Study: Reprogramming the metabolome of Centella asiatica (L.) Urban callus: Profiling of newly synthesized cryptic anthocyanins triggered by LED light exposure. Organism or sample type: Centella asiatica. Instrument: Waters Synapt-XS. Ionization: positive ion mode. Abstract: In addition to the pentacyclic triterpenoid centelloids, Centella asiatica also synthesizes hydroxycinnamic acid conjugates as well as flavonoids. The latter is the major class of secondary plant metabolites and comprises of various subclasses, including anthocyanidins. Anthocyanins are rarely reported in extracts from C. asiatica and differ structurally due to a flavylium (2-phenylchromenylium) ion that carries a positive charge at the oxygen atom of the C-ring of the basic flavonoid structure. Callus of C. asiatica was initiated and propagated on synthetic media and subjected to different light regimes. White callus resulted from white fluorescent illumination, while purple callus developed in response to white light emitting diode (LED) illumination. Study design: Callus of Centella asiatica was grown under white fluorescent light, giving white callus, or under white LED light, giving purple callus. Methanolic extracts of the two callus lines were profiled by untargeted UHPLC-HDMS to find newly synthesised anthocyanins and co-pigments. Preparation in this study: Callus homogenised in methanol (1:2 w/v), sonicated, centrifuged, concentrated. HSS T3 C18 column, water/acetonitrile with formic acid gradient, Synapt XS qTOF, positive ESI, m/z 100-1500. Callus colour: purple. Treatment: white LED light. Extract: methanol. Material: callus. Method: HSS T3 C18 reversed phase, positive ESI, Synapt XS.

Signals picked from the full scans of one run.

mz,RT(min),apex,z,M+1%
337.119,8.30,1.8e2,-,-
247.191,8.30,2.2e2,-,-
476.218,8.31,5.6e2,1,34
193.103,8.31,3.8e2,-,-
199.198,8.31,2.0e2,-,-
448.219,8.31,2.9e2,-,-
482.186,8.31,1.8e2,-,-
280.125,8.32,2.3e2,-,-
393.185,8.33,3.2e2,-,-
340.186,8.34,3.5e2,-,-
247.187,8.34,3.0e2,-,-
187.143,8.35,2.6e2,-,-
171.164,8.35,3.1e2,-,-
397.186,8.35,1.9e2,-,-
158.974,8.35,2.6e2,-,-
279.186,8.35,1.9e2,-,-
195.118,8.36,3.7e2,-,-
403.159,8.36,5.7e2,-,-
231.070,8.36,2.0e2,-,-
247.192,8.37,3.0e2,-,-
218.123,8.37,4.8e2,-,-
280.120,8.37,2.8e2,-,-
443.161,8.37,2.5e2,-,-
172.115,8.37,2.2e2,-,-
398.199,8.38,4.9e2,-,-
467.138,8.38,3.9e2,1,23
194.134,8.38,2.0e2,-,-
412.175,8.38,2.0e2,-,-
490.233,8.38,2.0e2,-,-
375.139,8.38,1.8e2,-,-
445.161,8.38,1.8e2,-,-
177.070,8.39,4.9e2,-,-
425.144,8.39,4.0e2,1,14
364.223,8.39,2.2e2,-,-
405.212,8.40,5.8e2,-,-
224.148,8.40,3.2e2,-,-
447.200,8.41,2.3e2,-,-
209.112,8.42,2.0e2,-,-
508.168,8.42,3.3e2,-,-
387.157,8.43,1.8e2,-,-
171.166,8.43,3.6e2,-,-
324.135,8.43,3.3e2,-,-
224.147,8.43,4.0e2,-,-
284.185,8.43,3.8e2,-,-
227.153,8.44,2.1e2,-,-
445.212,8.45,3.1e2,-,-
434.205,8.45,1.9e2,-,-
187.141,8.45,2.8e2,-,-
194.139,8.45,2.5e2,-,-
483.187,8.46,2.0e2,-,-
346.173,8.46,1.9e2,-,-
200.006,8.46,4.0e2,-,-
446.206,8.46,1.9e2,-,-
280.122,8.47,2.9e2,-,-
404.213,8.47,2.0e2,-,-
309.230,8.47,2.8e2,-,-
187.144,8.48,2.6e2,-,-
194.136,8.48,2.4e2,-,-
279.188,8.48,1.8e2,-,-
396.218,8.50,1.9e2,-,-
227.158,8.50,3.2e2,-,-
181.147,8.50,2.6e2,-,-
403.159,8.51,5.5e2,1,20
224.146,8.51,3.7e2,-,-
312.182,8.52,2.8e2,-,-
448.219,8.52,2.8e2,-,-
354.309,8.52,2.1e2,-,-
452.156,8.53,1.8e2,-,-
209.143,8.53,1.8e2,-,-
318.118,8.53,3.8e2,1,19
431.182,8.53,1.9e2,-,-
363.196,8.53,1.8e2,-,-
398.233,8.54,2.2e2,-,-
403.187,8.54,2.6e2,-,-
381.207,8.55,2.9e2,-,-
163.090,8.55,5.4e2,-,-
411.166,8.55,4.7e2,1,18
461.186,8.55,2.4e2,-,-
447.219,8.56,3.8e2,-,-
452.162,8.56,2.5e2,-,-
467.129,8.56,2.0e2,-,-
199.198,8.56,1.8e2,-,-
409.146,8.57,2.1e2,-,-
194.137,8.57,2.1e2,-,-
301.101,8.58,4.4e2,-,-
485.144,8.58,3.6e2,1,37
158.974,8.59,2.2e2,-,-
200.009,8.59,2.8e2,-,-
308.119,8.59,2.7e2,-,-
194.133,8.59,2.1e2,-,-
435.128,8.60,5.0e2,-,-
386.145,8.60,4.7e2,1,32
183.127,8.60,2.9e2,-,-
346.145,8.60,2.8e2,-,-
430.168,8.60,3.1e2,-,-
305.149,8.61,3.6e2,-,-
171.163,8.61,2.8e2,-,-
361.122,8.61,1.8e2,-,-
249.081,8.61,4.0e2,-,-
457.171,8.61,2.0e2,-,-
461.167,8.62,3.9e2,-,-
290.113,8.62,3.1e2,-,-
475.202,8.62,2.8e2,-,-
309.231,8.62,2.3e2,-,-
393.239,8.62,2.3e2,-,-
371.261,8.62,2.7e2,-,-
181.149,8.62,2.1e2,-,-
247.191,8.63,3.0e2,-,-
475.192,8.63,2.0e2,-,-
398.241,8.63,1.8e2,-,-
461.195,8.63,2.7e2,-,-
301.163,8.63,2.7e2,-,-
461.213,8.63,2.3e2,-,-
227.155,8.63,2.1e2,-,-
238.127,8.63,3.0e2,-,-
506.207,8.63,2.4e2,-,-
475.209,8.63,2.0e2,-,-
456.213,8.63,1.9e2,-,-
200.010,8.64,2.2e2,-,-
334.204,8.64,2.2e2,-,-
403.184,8.64,2.1e2,-,-
471.203,8.64,4.0e2,-,-
247.188,8.64,3.7e2,-,-
461.178,8.64,2.4e2,-,-
403.198,8.64,2.1e2,-,-
279.181,8.64,1.9e2,-,-
187.143,8.66,2.9e2,-,-
316.251,8.66,5.7e2,-,-
392.137,8.66,1.8e2,-,-
480.212,8.66,3.2e2,-,-
174.143,8.66,2.2e2,-,-
443.191,8.67,3.7e2,-,-
759.286,8.67,1.8e2,-,-
467.158,8.67,1.8e2,-,-
280.119,8.67,3.0e2,-,-
409.143,8.68,2.1e2,-,-
447.215,8.68,2.1e2,1,38
445.200,8.69,4.5e2,-,-
405.211,8.69,2.6e2,-,-
466.225,8.69,2.8e2,-,-
247.187,8.69,2.8e2,-,-
334.202,8.69,2.4e2,-,-
439.254,8.69,1.9e2,-,-
158.974,8.70,2.0e2,-,-
171.114,8.70,1.8e2,-,-
396.220,8.70,4.0e2,-,-
445.209,8.70,3.2e2,-,-
401.175,8.70,3.0e2,-,-
401.179,8.71,2.8e2,-,-
506.213,8.71,2.3e2,-,-
404.196,8.71,1.8e2,-,-
403.195,8.72,4.8e2,1,38
280.124,8.72,2.5e2,-,-
188.146,8.72,2.8e2,-,-
170.132,8.72,3.3e2,-,-
174.144,8.73,1.8e2,-,-
354.325,8.73,1.9e2,-,-
425.239,8.74,1.9e2,-,-
194.135,8.74,1.9e2,-,-
426.234,8.74,2.5e2,-,-
425.245,8.74,1.8e2,-,-
199.197,8.74,1.8e2,-,-
381.211,8.75,3.3e2,-,-
279.193,8.76,3.8e2,-,-
289.185,8.76,2.0e2,-,-
484.233,8.76,1.8e2,-,-
227.160,8.77,3.3e2,-,-
457.216,8.78,3.5e2,-,-
426.172,8.78,3.4e2,-,-
426.181,8.79,2.5e2,-,-
158.973,8.79,2.2e2,-,-
309.232,8.79,3.3e2,-,-
457.220,8.79,3.2e2,1,31
448.162,8.79,2.3e2,-,-
390.233,8.79,2.0e2,-,-
437.243,8.80,4.4e2,1,37
224.148,8.80,3.3e2,-,-
447.223,8.82,2.2e2,-,-
389.177,8.82,2.0e2,-,-
163.091,8.82,1.8e2,-,-
301.164,8.82,1.8e2,-,-
302.198,8.83,3.0e2,-,-
251.097,8.83,3.5e2,-,-
466.224,8.84,5.0e2,1,28
229.161,8.84,1.9e2,-,-
224.147,8.84,3.7e2,-,-
338.237,8.85,2.2e2,-,-
209.147,8.85,3.2e2,-,-
280.120,8.85,2.8e2,-,-
445.209,8.85,2.0e2,-,-
399.160,8.85,1.9e2,-,-
227.159,8.85,5.7e2,-,-
387.158,8.85,3.0e2,-,-
354.313,8.85,2.0e2,-,-
425.234,8.86,2.2e2,-,-
447.216,8.86,1.8e2,-,-
252.192,8.86,1.9e2,-,-
360.225,8.87,3.0e2,-,-
231.069,8.87,2.6e2,-,-
174.143,8.87,1.9e2,-,-
